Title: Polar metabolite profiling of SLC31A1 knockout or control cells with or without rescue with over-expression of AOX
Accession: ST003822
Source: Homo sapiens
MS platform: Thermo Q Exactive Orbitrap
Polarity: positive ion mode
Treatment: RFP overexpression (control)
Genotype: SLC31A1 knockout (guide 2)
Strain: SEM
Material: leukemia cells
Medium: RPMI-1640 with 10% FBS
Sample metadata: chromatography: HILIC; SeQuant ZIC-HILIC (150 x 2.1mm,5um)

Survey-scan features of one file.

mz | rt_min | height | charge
219.057 | 2.28 | 8.4e4 | -
152.107 | 2.28 | 8.1e4 | -
785.645 | 2.28 | 8.1e4 | -
197.128 | 2.28 | 6.7e4 | -
186.112 | 2.28 | 5.0e4 | -
211.108 | 2.30 | 4.3e5 | -
261.087 | 2.30 | 3.4e5 | -
215.139 | 2.30 | 3.3e5 | -
198.149 | 2.30 | 3.1e5 | -
369.037 | 2.30 | 3.1e5 | -
409.030 | 2.30 | 2.9e5 | -
196.097 | 2.30 | 2.7e5 | -
405.139 | 2.30 | 2.6e5 | -
227.103 | 2.30 | 2.5e5 | -
365.007 | 2.30 | 2.5e5 | -
133.076 | 2.30 | 2.5e5 | -
398.046 | 2.30 | 2.1e5 | -
310.103 | 2.30 | 2.0e5 | -
293.124 | 2.30 | 1.9e5 | -
439.026 | 2.30 | 1.9e5 | -
842.653 | 2.30 | 1.8e5 | -
446.991 | 2.30 | 1.8e5 | -
353.115 | 2.30 | 1.8e5 | -
87.735 | 2.30 | 1.7e5 | -
174.149 | 2.30 | 1.7e5 | -
355.171 | 2.30 | 1.7e5 | -
222.156 | 2.30 | 1.5e5 | -
367.004 | 2.30 | 1.5e5 | -
220.072 | 2.30 | 1.4e5 | -
485.110 | 2.30 | 1.4e5 | -
276.097 | 2.30 | 1.4e5 | -
462.966 | 2.30 | 1.2e5 | -
216.159 | 2.30 | 1.2e5 | -
315.010 | 2.30 | 1.1e5 | -
870.988 | 2.30 | 9.9e4 | -
336.064 | 2.30 | 9.7e4 | -
344.084 | 2.30 | 9.3e4 | -
501.114 | 2.30 | 8.4e4 | -
343.039 | 2.30 | 8.4e4 | -
136.076 | 2.30 | 8.0e4 | -
180.066 | 2.30 | 7.7e4 | -
302.195 | 2.30 | 7.3e4 | -
84.064 | 2.30 | 7.2e4 | -
432.085 | 2.30 | 7.2e4 | -
377.042 | 2.30 | 7.2e4 | -
460.081 | 2.30 | 6.9e4 | -
742.570 | 2.30 | 6.0e4 | -
476.005 | 2.30 | 5.4e4 | -
394.068 | 2.33 | 2.1e5 | -
421.134 | 2.33 | 1.9e5 | -
461.009 | 2.33 | 1.8e5 | -
787.659 | 2.33 | 1.2e5 | -
361.050 | 2.33 | 1.2e5 | -
568.990 | 2.33 | 1.1e5 | -
586.122 | 2.33 | 9.0e4 | -
386.019 | 2.33 | 9.0e4 | -
421.016 | 2.33 | 8.9e4 | -
240.143 | 2.33 | 8.7e4 | -
308.069 | 2.33 | 8.6e4 | -
264.098 | 2.33 | 7.7e4 | -
194.085 | 2.33 | 7.4e4 | -
477.106 | 2.33 | 7.2e4 | -
364.059 | 2.33 | 7.0e4 | -
449.111 | 2.35 | 1.9e5 | -
283.030 | 2.35 | 1.7e5 | -
437.046 | 2.35 | 1.0e5 | -
233.103 | 2.35 | 6.8e4 | -
370.045 | 2.38 | 2.7e5 | -
133.086 | 2.38 | 1.4e5 | -
113.107 | 2.38 | 7.0e4 | -
212.149 | 2.40 | 3.7e5 | -
221.056 | 2.40 | 1.6e5 | -
138.079 | 2.40 | 1.6e5 | -
167.073 | 2.40 | 1.5e5 | -
181.097 | 2.40 | 1.3e5 | -
122.079 | 2.40 | 1.1e5 | -
211.045 | 2.40 | 9.7e4 | -
184.133 | 2.40 | 5.6e4 | -
431.035 | 2.43 | 4.3e5 | 1
216.123 | 2.43 | 3.0e5 | -
241.082 | 2.43 | 2.8e5 | -
208.108 | 2.43 | 2.5e5 | -
148.087 | 2.43 | 2.3e5 | -
208.016 | 2.43 | 1.9e5 | -
270.109 | 2.43 | 1.5e5 | -
177.112 | 2.43 | 1.2e5 | -
377.094 | 2.43 | 1.1e5 | -
124.076 | 2.43 | 8.7e4 | -
300.071 | 2.43 | 7.8e4 | -
522.081 | 2.43 | 7.4e4 | -
755.568 | 2.43 | 6.2e4 | -
210.013 | 2.43 | 6.2e4 | -
169.133 | 2.45 | 2.8e5 | -
168.079 | 2.45 | 2.2e5 | -
238.118 | 2.45 | 1.5e5 | -
255.061 | 2.45 | 1.4e5 | -
681.476 | 2.45 | 6.8e4 | -
261.048 | 2.45 | 6.8e4 | -
355.112 | 2.48 | 3.5e5 | 1
136.063 | 2.48 | 3.0e5 | -
214.107 | 2.48 | 2.4e5 | -
267.097 | 2.48 | 1.8e5 | -
341.140 | 2.48 | 1.2e5 | -
234.077 | 2.48 | 9.2e4 | -
172.097 | 2.48 | 9.0e4 | -
179.082 | 2.48 | 8.4e4 | -
191.101 | 2.48 | 8.4e4 | -
199.097 | 2.50 | 2.3e5 | -
120.068 | 2.50 | 2.2e5 | -
294.054 | 2.50 | 1.8e5 | -
376.058 | 2.50 | 1.7e5 | -
181.026 | 2.50 | 1.1e5 | -
237.087 | 2.50 | 7.4e4 | -
222.053 | 2.50 | 7.2e4 | -
351.081 | 2.53 | 3.8e5 | 1
349.149 | 2.53 | 8.9e4 | -
420.318 | 2.53 | 5.3e4 | -
160.133 | 2.55 | 6.5e4 | -
104.071 | 2.58 | 3.2e5 | -
89.060 | 2.58 | 1.4e5 | -
229.070 | 2.58 | 1.2e5 | -
268.960 | 2.58 | 9.9e4 | -
277.200 | 2.58 | 6.5e4 | -
167.138 | 2.58 | 6.3e4 | -
373.062 | 2.58 | 5.8e4 | -
180.175 | 2.58 | 4.5e4 | -
323.086 | 2.60 | 4.3e5 | -
130.086 | 2.60 | 2.6e5 | -
351.165 | 2.60 | 1.8e5 | -
332.330 | 2.60 | 1.4e5 | -
236.103 | 2.60 | 8.1e4 | -
100.076 | 2.60 | 7.5e4 | -
301.066 | 2.60 | 6.6e4 | -
306.108 | 2.60 | 4.9e4 | -
388.056 | 2.63 | 2.1e5 | -
183.113 | 2.63 | 1.1e5 | -
228.087 | 2.63 | 8.9e4 | -
213.123 | 2.63 | 8.4e4 | -
188.055 | 2.65 | 9.4e4 | -
506.085 | 2.65 | 7.9e4 | -
152.071 | 2.65 | 7.0e4 | -
249.087 | 2.65 | 6.7e4 | -
197.092 | 2.68 | 3.3e5 | -
298.096 | 2.68 | 1.7e5 | -
295.092 | 2.68 | 1.5e5 | -
299.086 | 2.68 | 1.4e5 | -
283.092 | 2.68 | 9.7e4 | -
330.053 | 2.68 | 8.6e4 | -
152.082 | 2.70 | 2.4e5 | -
294.108 | 2.70 | 1.8e5 | -
368.080 | 2.70 | 8.1e4 | -
278.113 | 2.73 | 3.2e5 | -
166.050 | 2.73 | 1.7e5 | -
166.084 | 2.73 | 1.4e5 | -
761.985 | 2.73 | 7.4e4 | -
404.155 | 2.73 | 7.1e4 | -
450.095 | 2.73 | 7.0e4 | -
172.116 | 2.73 | 7.0e4 | -
269.132 | 2.73 | 6.6e4 | -
251.102 | 2.75 | 4.3e5 | 1
123.079 | 2.75 | 2.1e5 | -
524.097 | 2.75 | 1.6e5 | -
151.050 | 2.75 | 1.1e5 | -
143.081 | 2.75 | 1.0e5 | -
135.055 | 2.75 | 8.8e4 | -
199.071 | 2.75 | 8.8e4 | -
295.139 | 2.75 | 8.4e4 | -
233.092 | 2.75 | 8.1e4 | -
297.127 | 2.75 | 5.7e4 | -
196.060 | 2.78 | 3.4e5 | -
146.980 | 2.78 | 3.0e5 | -
554.104 | 2.78 | 2.4e5 | 1
212.055 | 2.78 | 1.7e5 | -
127.055 | 2.78 | 1.6e5 | -
79.041 | 2.78 | 1.1e5 | -
281.113 | 2.78 | 1.1e5 | -
172.087 | 2.78 | 1.1e5 | -
149.065 | 2.78 | 9.6e4 | -
310.110 | 2.78 | 8.0e4 | -
260.185 | 2.78 | 8.0e4 | -
191.095 | 2.78 | 7.1e4 | -
106.052 | 2.78 | 6.9e4 | -
185.128 | 2.78 | 6.8e4 | -
304.299 | 2.80 | 4.2e5 | 1
500.196 | 2.80 | 2.6e5 | 1
148.063 | 2.80 | 2.3e5 | -
118.050 | 2.80 | 1.3e5 | -
317.097 | 2.80 | 1.0e5 | -
513.155 | 2.80 | 8.9e4 | -
478.090 | 2.80 | 8.5e4 | -
385.087 | 2.80 | 8.3e4 | -
360.179 | 2.80 | 7.8e4 | -
166.109 | 2.83 | 2.7e5 | -
208.154 | 2.83 | 2.2e5 | -
134.081 | 2.83 | 2.1e5 | -
341.042 | 2.83 | 1.7e5 | -
475.073 | 2.83 | 1.5e5 | -
273.060 | 2.83 | 1.5e5 | -
134.047 | 2.83 | 1.3e5 | -
202.180 | 2.83 | 1.3e5 | -
